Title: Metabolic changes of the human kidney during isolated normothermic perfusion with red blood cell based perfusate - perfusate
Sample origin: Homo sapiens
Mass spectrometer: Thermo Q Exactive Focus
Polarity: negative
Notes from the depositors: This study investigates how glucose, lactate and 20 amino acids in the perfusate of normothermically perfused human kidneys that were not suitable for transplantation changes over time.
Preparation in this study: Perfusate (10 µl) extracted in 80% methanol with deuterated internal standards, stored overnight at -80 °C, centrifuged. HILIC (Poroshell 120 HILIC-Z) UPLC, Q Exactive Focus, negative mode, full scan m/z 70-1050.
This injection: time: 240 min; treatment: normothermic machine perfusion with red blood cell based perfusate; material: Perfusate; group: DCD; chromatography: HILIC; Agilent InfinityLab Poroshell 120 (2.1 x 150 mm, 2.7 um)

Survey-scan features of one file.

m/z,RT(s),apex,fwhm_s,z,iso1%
119.070,567,4.0e4,9,-,-
148.970,567,3.5e4,58,-,-
181.063,568,3.7e4,13,-,-
263.073,568,3.3e4,15,-,-
105.019,568,1.4e5,9,-,-
266.047,568,5.2e4,13,-,-
192.030,568,2.9e4,13,-,-
262.070,569,2.7e5,18,-,-
383.122,569,2.1e5,11,1,22
276.054,569,1.5e5,14,-,-
202.048,569,1.3e5,18,1,9
468.156,569,6.3e4,13,-,-
489.134,569,6.0e4,15,-,-
212.060,569,4.6e4,11,-,-
236.002,569,4.2e4,13,-,-
248.054,569,5.9e4,16,-,-
279.992,569,4.9e4,11,-,-
361.140,569,3.3e4,5,-,-
131.038,569,1.7e5,16,-,-
332.084,570,2.1e5,107,-,-
403.157,570,4.0e4,17,-,-
327.063,570,3.9e4,8,-,-
284.051,570,3.6e4,18,-,-
411.093,571,4.3e4,13,-,-
198.075,571,1.1e5,17,-,-
132.045,571,3.6e4,15,-,-
148.040,571,3.5e4,14,-,-
105.019,571,1.4e5,3,-,-
225.052,571,6.0e4,17,-,-
146.025,571,5.9e4,33,-,-
126.003,574,5.2e4,14,-,-
105.019,575,1.8e5,8,-,-
225.015,575,6.6e4,21,-,-
119.070,575,4.4e4,21,-,-
187.097,577,2.5e5,12,-,-
119.001,579,4.1e4,3,-,-
210.044,579,3.5e4,15,-,-
196.059,580,9.1e4,13,-,-
287.082,581,7.8e4,17,-,-
119.070,581,4.0e4,3,-,-
141.063,581,3.0e4,3,-,-
157.976,582,4.6e4,118,-,-
142.975,582,3.0e4,43,-,-
105.019,583,1.7e5,4,-,-
91.004,583,5.2e4,50,-,-
171.077,583,4.1e4,13,-,-
346.993,584,2.3e5,17,-,-
105.019,585,1.6e5,2,-,-
129.019,586,6.8e4,37,-,-
213.013,587,6.1e4,27,-,-
119.001,589,3.6e4,11,-,-
232.979,590,8.0e4,76,-,-
135.030,591,1.0e5,7,-,-
154.947,591,5.2e4,76,-,-
129.019,591,1.0e5,4,-,-
141.061,591,3.4e4,47,-,-
135.030,592,1.1e5,2,-,-
224.096,592,7.0e4,114,-,-
450.085,593,5.5e4,45,-,-
143.991,593,4.5e4,36,-,-
208.935,593,3.7e4,82,-,-
176.984,593,7.4e4,105,-,-
235.974,594,2.2e5,58,-,-
223.020,594,1.6e5,35,1,11
428.103,594,1.5e5,78,-,-
180.078,594,2.9e4,33,-,-
101.981,595,5.3e4,29,-,-
105.019,596,1.9e5,7,-,-
173.957,596,4.5e4,55,-,-
158.989,597,3.9e4,57,-,-
144.975,597,3.7e4,34,-,-
332.047,597,3.8e4,44,-,-
135.030,599,1.5e5,6,-,-
105.019,599,1.8e5,2,-,-
187.072,600,1.3e5,44,-,-
102.056,600,1.1e5,14,-,-
220.971,601,7.9e4,103,-,-
368.082,601,2.0e5,76,-,-
217.003,601,1.2e5,55,-,-
181.009,601,8.3e4,68,-,-
140.986,601,5.9e4,11,-,-
105.019,602,1.8e5,5,-,-
135.030,602,1.7e5,2,-,-
119.071,602,4.3e4,4,-,-
141.063,602,3.0e4,5,-,-
119.000,604,4.7e4,18,-,-
135.030,604,1.8e5,7,-,-
119.069,605,4.6e4,21,-,-
145.098,607,1.4e5,148,-,-
236.971,607,1.3e5,63,-,-
105.019,607,1.8e5,5,-,-
158.046,608,1.4e5,35,-,-
201.025,608,9.0e4,56,-,-
173.057,608,5.3e4,12,-,-
122.033,609,2.9e4,19,-,-
119.000,610,4.5e4,3,-,-
239.077,611,2.5e5,20,-,-
392.043,611,3.3e4,52,-,-
140.986,611,5.1e4,44,-,-
96.986,611,4.8e4,26,-,-
135.030,613,2.0e5,3,-,-
119.071,614,3.8e4,11,-,-
122.033,615,3.5e4,4,-,-
171.066,617,1.9e5,31,-,-
135.030,618,2.4e5,5,-,-
123.989,618,7.0e4,158,-,-
158.046,619,1.6e5,3,-,-
122.033,619,4.1e4,4,-,-
127.076,620,3.1e4,31,-,-
122.033,620,4.8e4,2,-,-
154.966,621,2.0e5,13,-,-
157.971,621,5.3e4,21,-,-
119.000,621,4.6e4,30,-,-
96.986,622,4.5e4,19,-,-
404.105,622,3.9e4,45,-,-
168.981,623,7.2e4,56,-,-
130.051,623,9.6e4,15,-,-
137.036,623,9.5e4,47,-,-
122.033,623,5.2e4,3,-,-
187.966,624,1.3e5,16,-,-
144.030,624,7.7e4,33,-,-
149.045,624,6.2e4,44,-,-
105.019,624,2.0e5,55,-,-
158.046,624,1.9e5,19,-,-
304.078,624,7.4e4,137,-,-
90.044,624,5.2e4,11,-,-
72.993,624,3.2e4,33,-,-
147.066,624,1.2e5,102,-,-
199.070,624,5.4e4,8,-,-
298.114,625,1.1e5,17,-,-
132.923,625,9.4e4,16,-,-
160.061,625,8.6e4,96,-,-
364.019,625,4.7e4,10,-,-
248.989,625,3.5e4,60,-,-
184.028,625,1.9e5,13,-,-
201.113,625,5.2e4,16,-,-
176.009,625,4.3e4,10,-,-
89.037,625,4.2e4,13,-,-
172.061,625,3.7e4,59,-,-
375.126,625,2.7e5,13,1,15
186.077,625,1.4e5,40,-,-
116.035,625,7.5e4,81,-,-
308.060,626,5.0e4,56,-,-
202.033,626,5.0e4,17,-,-
119.071,626,3.9e4,3,-,-
186.017,626,3.3e4,13,-,-
370.061,626,8.5e4,58,-,-
128.033,626,5.5e4,12,-,-
116.921,626,5.0e4,16,-,-
249.987,626,3.9e4,36,-,-
184.994,627,4.8e4,72,-,-
175.013,627,3.8e4,19,-,-
405.137,628,1.1e5,14,1,20
119.069,628,4.6e4,26,-,-
177.077,628,4.2e4,24,-,-
88.062,628,3.9e4,11,-,-
286.042,628,7.2e4,14,-,-
244.055,628,5.9e4,17,-,-
243.135,628,5.5e4,39,-,-
264.002,628,4.7e4,15,-,-
155.976,628,3.6e4,14,-,-
360.141,628,3.2e4,16,-,-
173.986,628,3.1e4,13,-,-
200.054,628,1.6e5,14,1,8
181.014,628,3.7e4,10,-,-
126.020,628,3.1e4,19,-,-
135.030,629,2.6e5,6,-,-
214.039,629,1.2e5,14,-,-
157.050,629,1.7e5,58,-,-
293.176,629,3.8e4,74,-,-
100.934,629,3.6e4,14,-,-
217.976,629,7.3e4,14,-,-
143.071,629,7.0e4,147,-,-
72.009,629,5.2e4,14,-,-
171.030,629,3.0e4,34,-,-
119.001,630,4.3e4,4,-,-
132.030,631,3.8e4,73,-,-
292.016,631,1.3e5,17,-,-
191.056,631,7.2e4,37,-,-
215.092,631,3.9e4,29,-,-
201.040,631,3.0e4,26,-,-
271.102,633,1.0e5,9,-,-
217.108,634,4.1e4,27,-,-
125.900,635,3.2e4,9,-,-
215.040,635,1.1e5,10,-,-
212.066,635,5.9e4,7,-,-
283.113,635,4.0e4,7,-,-
417.148,636,8.4e4,11,-,-
152.044,636,6.4e4,10,-,-
122.033,636,4.2e4,5,-,-
231.087,637,3.4e4,32,-,-
143.035,638,7.4e4,26,-,-
144.030,639,3.9e4,14,-,-
142.979,640,5.7e4,43,-,-
96.986,640,4.1e4,3,-,-
125.900,640,3.1e4,4,-,-
152.986,640,3.9e4,13,-,-
158.993,640,3.0e4,27,-,-
188.112,641,3.1e4,11,-,-
436.059,641,3.0e4,36,-,-
